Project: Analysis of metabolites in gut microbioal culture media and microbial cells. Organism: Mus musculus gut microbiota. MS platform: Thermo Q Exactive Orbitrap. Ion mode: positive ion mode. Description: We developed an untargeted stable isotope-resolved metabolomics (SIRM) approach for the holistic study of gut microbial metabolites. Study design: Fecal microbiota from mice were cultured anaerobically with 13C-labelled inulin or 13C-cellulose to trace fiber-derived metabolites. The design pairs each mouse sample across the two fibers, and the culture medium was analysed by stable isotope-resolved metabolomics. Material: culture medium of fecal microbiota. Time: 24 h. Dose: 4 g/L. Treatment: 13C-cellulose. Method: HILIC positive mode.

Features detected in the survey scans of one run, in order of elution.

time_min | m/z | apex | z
6.08 | 472.2024 | 1.2e6 | -
6.08 | 315.1115 | 9.6e5 | -
6.08 | 390.9568 | 9.1e5 | -
6.08 | 215.1024 | 9.0e5 | -
6.08 | 362.1369 | 8.5e5 | -
6.08 | 514.2517 | 8.4e5 | -
6.08 | 229.1004 | 7.8e5 | -
6.08 | 560.2908 | 7.6e5 | -
6.08 | 374.1368 | 6.4e5 | -
6.11 | 157.0606 | 3.9e6 | -
6.11 | 307.0952 | 3.7e6 | -
6.11 | 107.0494 | 3.6e6 | -
6.11 | 232.1288 | 3.1e6 | -
6.11 | 479.1795 | 2.9e6 | 1
6.11 | 278.1156 | 2.6e6 | -
6.11 | 317.1336 | 2.5e6 | -
6.11 | 289.0847 | 2.4e6 | -
6.11 | 159.0763 | 2.2e6 | -
6.11 | 416.1475 | 2.1e6 | 1
6.11 | 339.1001 | 1.9e6 | -
6.11 | 350.0142 | 1.5e6 | -
6.11 | 294.1539 | 1.4e6 | -
6.11 | 279.1334 | 1.3e6 | -
6.11 | 248.1027 | 1.2e6 | -
6.11 | 196.0966 | 1.1e6 | -
6.11 | 171.0915 | 1.1e6 | -
6.11 | 162.0217 | 1.1e6 | -
6.11 | 222.0869 | 1.1e6 | -
6.11 | 155.0449 | 1.0e6 | -
6.11 | 248.1126 | 1.0e6 | -
6.11 | 189.0326 | 1.0e6 | -
6.11 | 144.0654 | 9.7e5 | -
6.11 | 415.2174 | 9.7e5 | -
6.11 | 283.1281 | 8.9e5 | -
6.11 | 178.0609 | 8.8e5 | -
6.11 | 277.1117 | 7.9e5 | -
6.11 | 446.2232 | 7.1e5 | -
6.11 | 345.1759 | 6.2e5 | -
6.11 | 303.1006 | 5.8e5 | -
6.11 | 200.1028 | 5.2e5 | -
6.11 | 328.1384 | 5.1e5 | -
6.13 | 228.1703 | 3.8e6 | -
6.13 | 130.0499 | 3.5e6 | -
6.13 | 141.0199 | 2.3e6 | -
6.13 | 123.0506 | 2.1e6 | -
6.13 | 141.1096 | 2.0e6 | -
6.13 | 303.9794 | 1.5e6 | -
6.13 | 445.1917 | 1.5e6 | -
6.13 | 360.1866 | 1.3e6 | -
6.13 | 473.1688 | 1.0e6 | -
6.13 | 191.1024 | 8.8e5 | -
6.13 | 123.0912 | 7.6e5 | -
6.13 | 429.1968 | 6.4e5 | -
6.13 | 499.1956 | 5.8e5 | -
6.13 | 576.2863 | 5.1e5 | -
6.15 | 323.0723 | 2.4e6 | -
6.15 | 507.1563 | 1.3e6 | -
6.15 | 169.0758 | 9.0e5 | -
6.15 | 255.1334 | 8.6e5 | -
6.15 | 281.1238 | 6.6e5 | -
6.15 | 305.0618 | 6.2e5 | -
6.15 | 83.0609 | 5.5e5 | -
6.18 | 81.0453 | 4.3e6 | -
6.18 | 124.0525 | 2.7e6 | -
6.18 | 95.0607 | 2.2e6 | -
6.18 | 180.1016 | 6.7e5 | -
6.18 | 96.0681 | 6.5e5 | -
6.18 | 82.0527 | 6.1e5 | -
6.18 | 587.4037 | 5.7e5 | -
6.20 | 441.2334 | 2.6e6 | 1
6.20 | 245.1492 | 2.1e6 | -
6.20 | 502.2488 | 2.0e6 | -
6.20 | 131.1180 | 1.2e6 | -
6.20 | 326.1340 | 1.2e6 | -
6.20 | 183.0915 | 1.1e6 | -
6.20 | 547.2495 | 9.5e5 | -
6.20 | 427.1490 | 7.4e5 | -
6.20 | 239.1134 | 7.1e5 | -
6.20 | 270.1080 | 5.3e5 | -
6.20 | 122.0964 | 5.3e5 | -
6.20 | 207.1125 | 5.2e5 | -
6.20 | 172.0715 | 4.9e5 | -
6.23 | 289.1176 | 5.3e6 | 1
6.23 | 720.3656 | 3.9e6 | 1
6.23 | 191.0482 | 3.8e6 | -
6.23 | 258.1081 | 3.3e6 | -
6.23 | 146.0810 | 2.9e6 | -
6.23 | 396.0168 | 2.5e6 | -
6.23 | 229.0967 | 2.4e6 | -
6.23 | 358.9850 | 2.3e6 | -
6.23 | 229.1179 | 2.1e6 | -
6.23 | 120.0929 | 1.8e6 | -
6.23 | 257.1126 | 1.8e6 | -
6.23 | 221.1129 | 1.6e6 | -
6.23 | 332.1266 | 1.6e6 | -
6.23 | 300.1183 | 1.5e6 | -
6.23 | 360.0053 | 1.5e6 | -
6.23 | 271.1283 | 1.3e6 | -
6.23 | 376.1527 | 1.2e6 | -
6.23 | 189.0868 | 1.2e6 | -
